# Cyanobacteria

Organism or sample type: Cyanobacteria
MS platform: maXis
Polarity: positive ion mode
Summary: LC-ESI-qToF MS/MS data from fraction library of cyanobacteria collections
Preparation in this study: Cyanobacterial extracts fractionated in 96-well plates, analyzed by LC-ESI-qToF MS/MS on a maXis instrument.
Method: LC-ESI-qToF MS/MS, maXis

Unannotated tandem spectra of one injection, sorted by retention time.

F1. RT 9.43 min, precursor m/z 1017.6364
| m/z | rel. int. |
|---|---|
| 613.2418 | 4 |
| 673.2972 | 5 |
| 687.2772 | 100 |
| 688.2796 | 39 |
| 689.2704 | 20 |

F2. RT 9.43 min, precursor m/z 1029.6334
| m/z | rel. int. |
|---|---|
| 202.0930 | 5 |
| 203.9733 | 5 |
| 221.1133 | 4 |
| 226.9522 | 6 |
| 483.1935 | 5 |
| 494.5916 | 4 |
| 537.2277 | 4 |
| 558.4044 | 4 |
| 613.2379 | 7 |
| 616.4092 | 4 |
| 675.2703 | 4 |
| 687.2766 | 100 |
| 688.2819 | 44 |
| 689.0054 | 4 |
| 689.2765 | 26 |
| 689.3450 | 8 |
| 690.2415 | 5 |
| 690.2780 | 5 |
| 704.2485 | 4 |
| 731.3814 | 4 |

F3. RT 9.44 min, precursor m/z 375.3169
| m/z | rel. int. |
|---|---|
| 105.0713 | 38 |
| 119.0811 | 34 |
| 123.0758 | 32 |
| 157.1046 | 23 |
| 176.1121 | 30 |
| 195.1120 | 37 |
| 197.1300 | 31 |
| 207.1214 | 34 |
| 208.1277 | 47 |
| 209.1264 | 48 |
| 211.1444 | 31 |
| 213.1656 | 37 |
| 235.1481 | 77 |
| 236.1480 | 59 |
| 237.1668 | 44 |
| 240.1000 | 30 |
| 240.1308 | 38 |
| 249.1584 | 85 |
| 250.1671 | 100 |
| 251.1781 | 23 |
| 263.1679 | 29 |
| 282.1747 | 37 |
| 291.1994 | 38 |
| 291.2742 | 33 |
| 293.2204 | 30 |
| 300.3007 | 39 |
| 331.2571 | 38 |
| 337.1955 | 30 |
| 345.7837 | 41 |
| 355.2254 | 30 |
| 356.2020 | 36 |
| 356.2843 | 41 |
| 361.2800 | 32 |
| 364.2520 | 42 |
| 373.2576 | 30 |
| 373.3399 | 70 |

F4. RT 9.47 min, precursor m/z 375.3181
| m/z | rel. int. |
|---|---|
| 93.0693 | 30 |
| 116.1455 | 25 |
| 125.1311 | 26 |
| 157.1008 | 47 |
| 174.1391 | 34 |
| 195.1191 | 34 |
| 196.1223 | 38 |
| 207.1162 | 32 |
| 208.1333 | 32 |
| 209.1347 | 53 |
| 219.1131 | 35 |
| 221.1400 | 33 |
| 221.1814 | 26 |
| 223.1434 | 34 |
| 234.1397 | 33 |
| 235.1481 | 61 |
| 242.9208 | 26 |
| 247.1496 | 39 |
| 248.1604 | 26 |
| 249.1634 | 99 |
| 250.1695 | 100 |
| 251.1792 | 47 |
| 262.8672 | 26 |
| 262.9027 | 26 |
| 263.1513 | 36 |
| 272.0889 | 25 |
| 284.9228 | 26 |
| 291.2094 | 25 |
| 313.1944 | 40 |
| 332.3010 | 31 |
| 355.3308 | 26 |
| 361.2827 | 26 |
| 363.3407 | 30 |
| 373.1526 | 26 |
| 373.2831 | 26 |
| 373.3267 | 69 |

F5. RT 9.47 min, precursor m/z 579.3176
| m/z | rel. int. |
|---|---|
| 97.1022 | 62 |
| 135.0407 | 65 |
| 160.9964 | 49 |
| 183.1165 | 52 |
| 195.1146 | 56 |
| 205.0151 | 54 |
| 235.1204 | 53 |
| 282.0709 | 49 |
| 289.1818 | 54 |
| 310.2285 | 67 |
| 329.2350 | 48 |
| 442.8696 | 72 |
| 445.8835 | 51 |
| 446.2383 | 56 |
| 449.1947 | 60 |
| 461.2277 | 49 |
| 473.2308 | 70 |
| 495.3755 | 63 |
| 512.1362 | 52 |
| 520.2079 | 51 |
| 522.2927 | 91 |
| 533.1160 | 48 |
| 533.2982 | 75 |
| 533.3367 | 52 |
| 534.3530 | 49 |
| 536.3260 | 58 |
| 537.3155 | 56 |
| 549.2521 | 58 |
| 551.2619 | 78 |
| 551.3111 | 60 |
| 552.2462 | 48 |
| 561.2816 | 100 |
| 563.2690 | 70 |
| 576.4362 | 88 |
| 577.3430 | 49 |
| 577.3923 | 81 |

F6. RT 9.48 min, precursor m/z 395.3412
| m/z | rel. int. |
|---|---|
| 125.0532 | 9 |
| 125.1288 | 10 |
| 125.1331 | 10 |
| 136.9929 | 9 |
| 147.1257 | 9 |
| 149.1355 | 9 |
| 157.1000 | 11 |
| 183.1153 | 14 |
| 191.1784 | 9 |
| 193.1017 | 12 |
| 194.1032 | 14 |
| 195.1157 | 12 |
| 197.1282 | 11 |
| 209.1308 | 22 |
| 219.2085 | 10 |
| 223.1448 | 20 |
| 227.1729 | 9 |
| 235.1477 | 34 |
| 236.1503 | 10 |
| 245.1844 | 12 |
| 249.1614 | 21 |
| 250.1696 | 19 |
| 251.1744 | 26 |
| 252.1773 | 20 |
| 253.1898 | 11 |
| 263.1757 | 14 |
| 269.1871 | 15 |
| 271.1982 | 10 |
| 277.1949 | 10 |
| 284.1774 | 10 |
| 290.2117 | 9 |
| 309.2547 | 9 |
| 375.3028 | 100 |
| 376.3047 | 47 |
| 377.3078 | 28 |
| 393.2977 | 24 |

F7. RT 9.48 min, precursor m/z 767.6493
| m/z | rel. int. |
|---|---|
| 217.1597 | 7 |
| 220.1761 | 8 |
| 221.1222 | 7 |
| 226.9549 | 9 |
| 227.1473 | 7 |
| 232.1390 | 7 |
| 289.0803 | 7 |
| 296.1963 | 7 |
| 316.2168 | 7 |
| 341.0695 | 9 |
| 352.1750 | 8 |
| 353.3015 | 100 |
| 354.3029 | 16 |
| 377.2857 | 7 |
| 379.3452 | 9 |
| 381.0762 | 12 |
| 389.4207 | 7 |
| 402.1707 | 7 |
| 411.2663 | 9 |
| 413.0924 | 15 |
| 428.2127 | 7 |
| 435.3222 | 10 |
| 440.3102 | 7 |
| 441.3157 | 10 |
| 478.3146 | 8 |
| 540.3648 | 7 |
| 551.2924 | 8 |
| 566.8822 | 8 |
| 573.2756 | 7 |
| 634.9142 | 8 |
| 679.5091 | 7 |
| 733.4825 | 8 |
| 763.4463 | 7 |
| 764.3730 | 11 |
| 765.4572 | 7 |
| 765.4973 | 11 |

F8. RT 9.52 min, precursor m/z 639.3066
| m/z | rel. int. |
|---|---|
| 207.0781 | 29 |
| 226.9530 | 39 |
| 256.1153 | 29 |
| 259.1503 | 29 |
| 260.1084 | 43 |
| 264.2634 | 29 |
| 273.1427 | 31 |
| 353.2968 | 30 |
| 381.1038 | 39 |
| 421.2413 | 28 |
| 422.2413 | 41 |
| 424.3216 | 33 |
| 451.2110 | 65 |
| 452.2231 | 29 |
| 465.2341 | 50 |
| 466.2327 | 100 |
| 475.2511 | 33 |
| 477.2303 | 31 |
| 493.2352 | 37 |
| 503.2430 | 43 |
| 507.2714 | 33 |
| 521.2485 | 43 |
| 535.2670 | 58 |
| 537.2313 | 32 |
| 537.2598 | 31 |
| 551.2697 | 39 |
| 552.2712 | 61 |
| 553.2675 | 29 |
| 564.2506 | 30 |
| 572.3711 | 40 |
| 579.2607 | 68 |
| 621.2686 | 37 |
| 622.4486 | 43 |
| 637.2912 | 86 |
| 637.3893 | 39 |
| 637.4514 | 73 |

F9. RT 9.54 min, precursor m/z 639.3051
| m/z | rel. int. |
|---|---|
| 226.9570 | 17 |
| 230.8918 | 14 |
| 248.1672 | 15 |
| 333.1404 | 14 |
| 339.2313 | 17 |
| 382.6834 | 16 |
| 447.9295 | 15 |
| 451.2160 | 23 |
| 452.2251 | 15 |
| 465.2259 | 43 |
| 466.2353 | 39 |
| 476.2189 | 19 |
| 476.2620 | 25 |
| 486.2622 | 16 |
| 491.2142 | 16 |
| 495.3147 | 14 |
| 503.2481 | 31 |
| 504.2489 | 32 |
| 507.2808 | 26 |
| 531.2485 | 17 |
| 535.2689 | 61 |
| 536.2836 | 19 |
| 537.3046 | 16 |
| 552.2738 | 31 |
| 553.2744 | 46 |
| 553.4736 | 14 |
| 560.2902 | 15 |
| 575.2993 | 16 |
| 579.2581 | 21 |
| 620.5965 | 16 |
| 621.2833 | 19 |
| 621.4244 | 14 |
| 635.4428 | 16 |
| 636.4063 | 52 |
| 637.3023 | 100 |
| 637.4193 | 23 |

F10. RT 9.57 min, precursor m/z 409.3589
| m/z | rel. int. |
|---|---|
| 111.1164 | 15 |
| 137.1277 | 20 |
| 140.1538 | 14 |
| 145.1074 | 15 |
| 159.1132 | 20 |
| 173.0968 | 18 |
| 179.0847 | 16 |
| 191.1042 | 19 |
| 195.1133 | 18 |
| 209.1297 | 42 |
| 211.1466 | 35 |
| 213.1255 | 19 |
| 215.1454 | 41 |
| 223.1526 | 25 |
| 227.1409 | 45 |
| 228.1470 | 30 |
| 237.1660 | 16 |
| 238.1649 | 16 |
| 241.1600 | 28 |
| 251.1723 | 16 |
| 269.1835 | 23 |
| 277.2120 | 14 |
| 295.2029 | 20 |
| 313.2126 | 18 |
| 369.3261 | 14 |
| 383.3494 | 19 |
| 389.3186 | 47 |
| 390.3161 | 38 |
| 391.3333 | 100 |
| 392.2975 | 23 |
| 392.3047 | 19 |
| 392.3388 | 47 |
| 393.3128 | 26 |
| 394.3190 | 20 |
| 397.3130 | 19 |
| 407.3285 | 31 |

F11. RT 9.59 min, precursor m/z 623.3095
| m/z | rel. int. |
|---|---|
| 147.1162 | 14 |
| 213.1686 | 15 |
| 226.9526 | 17 |
| 272.1713 | 14 |
| 279.1937 | 14 |
| 281.1894 | 16 |
| 319.1759 | 16 |
| 322.0841 | 15 |
| 354.8849 | 15 |
| 401.4251 | 17 |
| 422.2414 | 15 |
| 434.2501 | 16 |
| 460.2157 | 23 |
| 461.2325 | 14 |
| 467.2406 | 14 |
| 479.7658 | 18 |
| 488.2079 | 14 |
| 488.8678 | 14 |
| 503.2473 | 47 |
| 513.2303 | 26 |
| 522.2297 | 26 |
| 537.2469 | 15 |
| 545.1415 | 22 |
| 545.2538 | 100 |
| 546.2557 | 58 |
| 549.2615 | 16 |
| 550.2557 | 62 |
| 551.2663 | 22 |
| 558.2313 | 17 |
| 564.2750 | 23 |
| 573.2506 | 40 |
| 577.2677 | 14 |
| 590.4011 | 15 |
| 591.5091 | 14 |
| 595.2490 | 24 |
| 605.2756 | 28 |

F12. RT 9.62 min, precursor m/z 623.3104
| m/z | rel. int. |
|---|---|
| 226.9526 | 7 |
| 407.2221 | 12 |
| 421.2371 | 6 |
| 422.2402 | 12 |
| 459.2128 | 14 |
| 476.2144 | 7 |
| 477.2284 | 6 |
| 478.2404 | 6 |
| 485.2343 | 8 |
| 486.2067 | 9 |
| 503.2431 | 19 |
| 507.2296 | 5 |
| 513.2261 | 7 |
| 514.2304 | 6 |
| 518.2300 | 5 |
| 529.2588 | 5 |
| 531.2419 | 5 |
| 532.2358 | 7 |
| 535.2719 | 23 |
| 536.2761 | 10 |
| 545.2540 | 100 |
| 546.2564 | 47 |
| 547.2578 | 11 |
| 551.2573 | 7 |
| 559.2272 | 8 |
| 562.2550 | 6 |
| 563.2576 | 7 |
| 564.2752 | 13 |
| 565.2723 | 6 |
| 573.2487 | 36 |
| 574.2532 | 17 |
| 575.2510 | 9 |
| 591.2592 | 7 |
| 605.2761 | 82 |
| 606.2807 | 21 |
| 607.2828 | 7 |
